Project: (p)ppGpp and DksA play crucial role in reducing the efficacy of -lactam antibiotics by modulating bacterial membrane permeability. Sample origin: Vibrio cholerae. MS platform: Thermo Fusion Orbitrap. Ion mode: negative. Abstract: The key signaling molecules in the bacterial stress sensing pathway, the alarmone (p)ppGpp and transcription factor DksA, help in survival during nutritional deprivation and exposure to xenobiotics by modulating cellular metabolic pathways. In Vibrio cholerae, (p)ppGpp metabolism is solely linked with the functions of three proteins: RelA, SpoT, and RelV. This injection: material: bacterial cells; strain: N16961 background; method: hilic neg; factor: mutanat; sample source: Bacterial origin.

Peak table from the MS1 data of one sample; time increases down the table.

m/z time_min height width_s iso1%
665.4402 0.97 1.3e5 9 36
689.4404 0.97 1.1e5 7 -
705.4719 0.97 9.3e4 7 -
733.5032 0.97 8.9e4 9 -
731.4865 0.97 6.8e4 9 49
351.2905 1.00 1.4e6 7 24
739.4793 1.00 6.9e4 7 -
281.2488 1.03 3.6e7 7 19
283.2642 1.03 3.2e7 7 20
269.2487 1.03 1.7e6 7 18
443.2474 1.03 1.4e6 7 -
112.9854 1.03 1.4e6 7 -
295.2643 1.03 1.0e6 7 18
323.2592 1.03 9.8e5 7 19
311.2957 1.03 4.2e5 7 -
279.2332 1.03 3.0e5 7 -
711.4483 1.03 2.2e5 7 50
68.9955 1.03 2.1e5 5 -
297.2798 1.03 2.0e5 5 -
585.3291 1.03 1.8e5 7 -
309.2801 1.03 1.8e5 9 -
379.2257 1.03 1.4e5 7 26
735.4824 1.03 1.4e5 9 39
381.2414 1.03 1.2e5 5 -
136.8915 1.03 1.2e5 7 -
327.2543 1.03 8.9e4 7 -
819.4133 1.03 7.4e4 7 -
253.2176 1.06 1.3e8 7 18
255.2329 1.06 6.9e7 7 17
393.2777 1.06 6.6e6 7 22
583.4942 1.06 5.8e6 5 35
611.5256 1.06 5.5e6 5 39
585.5103 1.06 4.8e6 5 37
613.5417 1.06 3.1e6 5 43
630.4860 1.06 1.6e6 5 42
241.2175 1.06 9.1e5 7 16
297.2436 1.06 9.1e5 7 18
351.1945 1.06 6.8e5 9 15
126.9048 1.06 5.4e5 7 -
656.5010 1.06 5.4e5 5 37
267.2331 1.06 5.4e5 7 -
251.2021 1.06 5.1e5 7 -
353.2100 1.06 4.4e5 7 20
390.2403 1.06 4.2e5 5 -
658.5173 1.06 3.4e5 5 -
643.4344 1.06 3.3e5 7 43
543.2964 1.06 3.3e5 7 36
299.2229 1.06 2.3e5 7 -
305.1890 1.06 2.1e5 7 -
645.4506 1.06 2.0e5 7 26
445.3533 1.06 2.0e5 7 -
671.4659 1.06 1.9e5 7 30
295.2279 1.06 1.8e5 7 27
301.2385 1.06 1.7e5 7 -
239.2019 1.06 1.5e5 5 -
337.1788 1.06 1.3e5 9 -
488.2376 1.06 1.2e5 5 -
313.0786 1.06 1.1e5 9 -
335.2207 1.06 9.9e4 5 -
617.4190 1.06 9.6e4 5 -
339.1943 1.06 9.1e4 5 -
529.2807 1.06 7.2e4 5 -
298.2389 1.06 7.1e4 7 -
389.2910 1.09 7.5e7 7 23
227.2017 1.09 3.5e7 7 15
417.3222 1.09 3.5e7 7 26
374.2451 1.09 1.8e7 7 23
434.2661 1.09 1.6e7 7 25
365.2466 1.09 7.3e6 7 21
375.2753 1.09 6.4e6 7 21
269.2124 1.09 4.1e6 7 17
403.3065 1.09 3.6e6 7 23
667.4216 1.09 3.5e6 5 45
420.2504 1.09 3.3e6 9 24
372.2757 1.09 3.3e6 7 21
410.2217 1.09 3.1e6 7 22
628.4696 1.09 2.8e6 5 41
225.1862 1.09 2.6e6 7 15
557.4786 1.09 2.5e6 7 39
400.3069 1.09 2.0e6 7 21
669.4380 1.09 1.8e6 5 45
641.4060 1.09 1.7e6 5 38
602.4541 1.09 1.2e6 7 41
271.2280 1.09 7.8e5 9 19
361.1874 1.09 7.6e5 7 -
301.1661 1.09 7.5e5 7 12
695.4531 1.09 4.4e5 5 -
697.4697 1.09 3.7e5 7 38
116.9284 1.09 3.0e5 10 -
323.2229 1.09 2.6e5 12 16
325.1788 1.09 2.4e5 7 -
347.1716 1.09 1.9e5 7 -
415.3066 1.09 1.7e5 7 -
213.1861 1.09 1.2e5 9 -
387.2752 1.09 1.2e5 5 -
785.4739 1.09 1.2e5 5 -
277.1811 1.09 1.2e5 9 -
431.3021 1.09 9.3e4 7 -
313.2386 1.09 7.5e4 9 -
655.4222 1.09 7.5e4 9 -
327.1500 1.09 7.1e4 7 -
683.4162 1.09 6.8e4 9 -
473.2181 1.12 5.1e7 7 29
459.2026 1.12 6.5e6 9 26
449.1738 1.12 3.0e6 7 24
456.2029 1.12 2.6e6 7 25
361.2598 1.12 1.0e6 7 18
199.1704 1.12 6.8e5 7 15
293.1759 1.12 3.6e5 5 17
435.2336 1.12 3.5e5 7 41
267.1967 1.12 3.4e5 7 -
239.0598 1.12 3.4e5 9 -
243.1967 1.12 3.2e5 7 -
241.1811 1.12 2.9e5 14 16
491.3592 1.12 1.6e5 5 -
299.2591 1.12 1.5e5 9 -
402.3226 1.12 1.4e5 5 -
515.2653 1.12 1.0e5 7 -
197.1547 1.12 1.0e5 7 -
287.2230 1.12 9.6e4 7 -
333.2285 1.12 9.6e4 5 -
137.0243 1.12 9.2e4 7 -
285.2072 1.12 7.4e4 9 -
575.2864 1.12 7.1e4 5 -
215.1653 1.14 4.0e5 7 -
463.3278 1.14 3.9e5 7 -
171.1390 1.14 1.8e5 7 -
223.0285 1.14 1.5e5 10 -
439.2830 1.14 1.5e5 7 -
270.2077 1.14 7.7e4 5 -
395.3167 1.14 7.0e4 5 -
509.2884 1.17 2.8e6 9 26
165.0408 1.17 3.3e5 9 -
183.1026 1.17 2.9e5 7 12
511.3041 1.17 2.1e5 7 -
157.1233 1.17 2.1e5 7 -
151.0399 1.17 1.7e5 7 -
233.0463 1.17 1.6e5 5 -
437.2405 1.17 1.5e5 9 -
213.1497 1.17 9.9e4 9 -
267.1141 1.17 9.0e4 7 -
225.0621 1.17 8.7e4 5 -
489.2129 1.17 8.0e4 7 -
483.2726 1.20 4.6e6 7 24
481.2571 1.20 2.3e6 7 23
134.8945 1.20 4.9e5 9 -
129.0555 1.20 3.6e5 7 -
253.1448 1.20 3.1e5 7 -
121.0293 1.20 2.7e5 14 -
144.0453 1.20 1.6e5 7 -
136.8915 1.20 1.5e5 10 -
163.0763 1.20 7.6e4 7 -
209.1548 1.20 7.1e4 7 -
455.2417 1.23 2.0e5 7 -
146.0246 1.23 9.0e4 7 -
187.1339 1.23 7.3e4 7 -
149.0607 1.26 8.4e4 9 -
285.1263 1.26 8.3e4 5 17
452.2782 1.29 7.0e6 7 23
450.2629 1.29 5.9e6 7 23
478.2939 1.29 5.0e6 7 26
686.4768 1.29 2.3e6 11 41
424.2472 1.29 9.0e5 7 19
348.2757 1.29 7.0e5 5 18
297.1345 1.29 6.4e5 5 16
357.1556 1.29 5.3e5 5 17
333.1112 1.29 5.1e5 5 16
165.0556 1.29 2.7e5 9 -
343.1400 1.29 2.2e5 5 -
334.2601 1.29 2.2e5 5 -
115.0399 1.29 1.6e5 7 -
362.2468 1.29 1.2e5 5 -
422.3277 1.29 8.8e4 5 -
211.0105 1.29 8.7e4 5 -
171.1026 1.29 8.2e4 7 -
688.4921 1.32 2.6e6 11 40
714.5078 1.32 1.2e6 11 41
660.4611 1.32 8.1e5 12 36
492.3096 1.32 1.6e5 7 24
229.0289 1.32 1.2e5 7 -
480.3096 1.32 1.1e5 7 25
131.0712 1.32 8.2e4 9 -
550.2555 1.32 7.3e4 9 21
128.0174 1.32 6.9e4 9 -
632.4298 1.32 6.8e4 7 38
662.4781 1.35 1.7e5 11 41
149.0276 1.38 2.6e5 12 5
243.1715 1.38 2.2e5 11 12
127.0399 1.38 1.1e5 14 6
87.0086 1.41 1.1e5 14 -
217.0031 1.41 1.0e5 16 7
156.9907 1.44 1.0e6 28 -
142.9750 1.44 3.0e5 14 4
141.0168 1.44 2.9e5 25 4
356.1036 1.44 8.2e4 12 14
158.9888 1.44 7.9e4 28 -
127.0011 1.44 7.9e4 14 -
147.0661 1.47 3.5e5 11 6
137.0243 1.47 1.1e5 12 9
354.1421 1.47 1.0e5 12 17
162.0784 1.47 7.4e4 11 -
125.0355 1.53 3.0e5 12 5
116.9284 1.53 2.7e5 18 -
197.8079 1.53 2.6e5 9 -
195.8108 1.53 1.9e5 9 -
255.8222 1.53 1.4e5 7 -
257.8193 1.53 1.4e5 7 -
199.8050 1.53 1.2e5 9 -
153.8685 1.53 1.1e5 7 -
155.8655 1.53 8.3e4 7 -
134.8945 1.55 1.2e6 14 -
293.0548 1.55 5.2e5 12 12
160.8419 1.55 3.0e5 12 -
330.0976 1.55 2.9e5 16 12
162.8390 1.55 2.8e5 12 -
332.0592 1.55 2.0e5 11 11
332.6970 1.55 1.2e5 11 -
258.7643 1.55 1.2e5 9 -
164.8394 1.55 1.1e5 11 -
334.6942 1.55 9.3e4 9 -
184.8315 1.55 8.4e4 12 -
164.8360 1.55 8.3e4 14 -
256.7672 1.55 7.7e4 11 -
260.7615 1.55 6.7e4 11 -
136.8915 1.58 3.7e5 14 -
92.9278 1.58 1.5e5 27 -
181.0506 1.58 1.3e5 16 8
135.8946 1.58 1.3e5 14 7
162.8422 1.58 1.2e5 12 -
94.9249 1.58 1.1e5 19 -
220.9711 1.58 1.0e5 14 -
182.8345 1.58 7.8e4 12 -
194.9058 1.58 7.2e4 7 -
309.0842 1.61 4.6e5 14 12
449.1739 1.61 1.3e5 23 -
345.0609 1.61 1.3e5 14 13
108.9018 1.64 8.4e5 28 -
110.8989 1.64 5.7e5 28 -
112.8958 1.64 1.0e5 57 -
158.9390 1.64 8.1e4 21 -
111.0198 1.76 5.1e6 18 4
166.0509 1.76 7.9e4 18 -
146.9965 1.76 7.0e4 20 -
263.0442 1.82 8.2e4 23 -
298.0701 1.82 7.3e4 37 13
193.9790 1.91 1.1e5 12 -
72.9429 1.94 2.9e5 18 -
140.9757 1.94 2.9e5 18 -
122.0246 1.94 2.2e5 14 -
195.9761 1.94 1.6e5 12 -
87.9724 1.94 1.4e5 16 -
123.9491 1.94 9.7e4 12 -
837.3411 2.06 8.9e4 30 -
478.2942 2.09 4.7e5 14 24
452.2785 2.12 5.6e5 16 22
450.2629 2.15 3.2e5 16 22
694.0016 2.15 7.0e4 30 -
838.6725 2.18 8.0e4 27 -
694.6673 2.18 7.5e4 30 -
142.9728 2.21 4.6e5 28 -
140.9757 2.21 4.5e5 20 -
193.9791 2.21 1.7e5 20 -
197.9732 2.21 1.2e5 30 -
836.0096 2.21 1.1e5 28 82
365.2466 2.21 1.1e5 48 22
462.9896 2.21 8.8e4 28 41
328.4844 2.21 7.8e4 23 -
409.9863 2.21 6.9e4 28 30
330.4815 2.21 6.8e4 25 -
498.9909 2.21 6.7e4 27 -
70.9459 2.24 4.7e5 30 -
72.9429 2.24 4.0e5 20 -
87.9724 2.24 2.2e5 20 -
195.9761 2.24 2.2e5 20 -
80.9747 2.24 1.7e5 20 -
125.9462 2.24 1.6e5 28 -
89.9695 2.24 1.6e5 25 -
123.9491 2.24 1.6e5 20 -
838.0068 2.24 1.5e5 28 44
144.9698 2.24 1.4e5 28 -
94.9903 2.24 1.1e5 23 -
82.9717 2.24 7.5e4 20 -
329.4830 2.24 7.3e4 25 -
695.9988 2.24 7.2e4 30 13
74.9400 2.24 7.0e4 30 -
836.6753 2.27 8.5e4 34 108
695.3331 2.27 8.1e4 30 -
498.3252 2.27 7.5e4 23 -
117.0192 2.29 2.8e5 20 4
116.0352 2.29 8.5e4 23 -
101.0242 2.32 1.4e6 9 4
75.0086 2.32 9.1e4 28 -
360.0718 2.35 2.6e5 18 14
108.9018 2.38 7.6e5 28 -
171.0078 2.38 5.6e5 9 5
110.8988 2.38 5.0e5 28 -
257.0435 2.38 4.7e5 12 9
190.0179 2.38 8.3e4 11 -
164.8394 2.38 6.7e4 9 -
279.0391 2.41 1.3e7 9 10
122.0246 2.41 6.5e6 9 7
160.8419 2.41 2.1e5 12 -
162.8390 2.41 2.0e5 12 -
229.1558 2.41 2.0e5 7 -
110.9756 2.41 1.3e5 7 -
115.0035 2.41 8.9e4 23 -
184.8315 2.41 7.8e4 9 -
182.8345 2.41 7.3e4 9 -
280.0365 2.41 7.0e4 9 -
145.0505 2.44 3.4e6 9 7
133.0505 2.44 3.7e5 12 5
127.0399 2.44 1.6e5 9 -
320.8703 2.44 1.5e5 19 5
282.8964 2.44 1.4e5 23 -
318.8731 2.44 1.4e5 19 -
284.8936 2.44 1.0e5 23 -
258.7643 2.44 7.5e4 23 -
134.0471 2.44 6.9e4 25 -
134.8945 2.47 7.3e5 50 -
136.8915 2.47 2.3e5 50 -
101.0606 2.47 9.2e4 14 -
155.0097 2.50 5.7e6 9 6
111.0198 2.50 2.8e6 9 5
399.0795 2.50 2.0e6 9 15
311.0271 2.50 2.2e5 5 -
430.1104 2.50 1.3e5 7 16
228.9425 2.50 1.1e5 7 -
135.8946 2.50 7.1e4 50 7
89.0242 2.53 2.4e6 7 3
189.0339 2.53 8.9e4 7 -
197.8079 2.53 8.4e4 34 -
333.0941 2.56 1.4e5 11 12
303.0835 2.59 2.9e5 23 12
215.1402 2.62 7.2e4 9 -
135.0311 2.65 5.2e6 27 5
243.0624 2.65 3.1e6 25 10
306.0580 2.65 2.5e5 16 10
208.9638 2.65 1.2e5 18 5
281.0431 2.65 8.0e4 28 -
136.0281 2.65 7.2e4 27 -
289.0678 2.68 3.3e5 18 11
155.0349 2.71 1.2e5 7 -
274.0935 2.74 1.1e7 9 12
549.1939 2.74 1.6e6 7 24
310.0700 2.74 1.0e6 9 13
518.1628 2.74 6.9e5 9 20
348.0259 2.74 2.5e5 7 9
421.9585 2.74 8.0e4 9 13
324.0951 2.77 2.9e5 35 14
337.0890 2.77 1.9e5 9 12
218.1035 2.83 1.5e6 7 9
160.0614 2.83 6.1e5 7 7
300.1818 2.83 6.0e5 7 14
231.1351 2.83 5.1e5 7 12
254.0802 2.83 2.2e5 7 -
152.9957 2.86 5.7e5 7 -
131.0348 2.86 4.6e5 16 6
103.0399 2.86 2.5e5 7 -
343.1988 2.86 1.3e5 7 -
302.1723 2.86 8.6e4 9 -
74.0246 2.86 8.3e4 9 -
161.0454 2.86 6.6e4 9 -
128.0352 2.89 2.9e6 7 5
146.0457 2.89 1.8e6 7 5
283.0686 2.89 1.5e6 7 11
177.0404 2.89 1.3e6 11 6
137.0355 2.89 6.8e5 7 6
258.1461 2.89 3.3e5 7 11
217.1194 2.89 2.9e5 7 12
87.0086 2.89 2.5e5 12 -
288.1566 2.89 2.2e5 7 12
165.0226 2.89 1.9e5 7 5
187.0724 2.89 1.7e5 7 -
200.0565 2.89 1.6e5 7 -
116.0352 2.89 1.5e5 9 -
256.0593 2.89 1.5e5 5 -
171.0298 2.89 1.5e5 7 -
274.1411 2.89 1.4e5 7 -
187.0975 2.89 1.3e5 7 -
244.1304 2.89 1.3e5 9 -
211.0014 2.89 1.3e5 7 -
201.1245 2.89 1.1e5 9 -
187.1088 2.89 1.1e5 7 -
93.0456 2.89 9.1e4 7 -
357.0011 2.89 7.9e4 5 -
392.1829 2.89 7.5e4 7 -
201.9679 2.89 7.4e4 7 -
359.1939 2.89 6.7e4 7 -
251.0787 2.92 2.5e5 30 12
450.3591 2.92 1.5e5 5 -
227.1402 2.92 1.4e5 14 12
75.0086 2.92 1.3e5 12 -
127.0399 2.92 1.0e5 9 -
358.1985 2.92 8.1e4 9 -
422.3278 2.94 8.8e5 5 25
105.0192 2.94 7.9e5 12 3
149.0454 2.94 2.4e5 20 6
408.3121 2.94 1.9e5 5 -
165.0767 2.94 1.4e5 20 -
209.0667 2.94 1.3e5 20 6
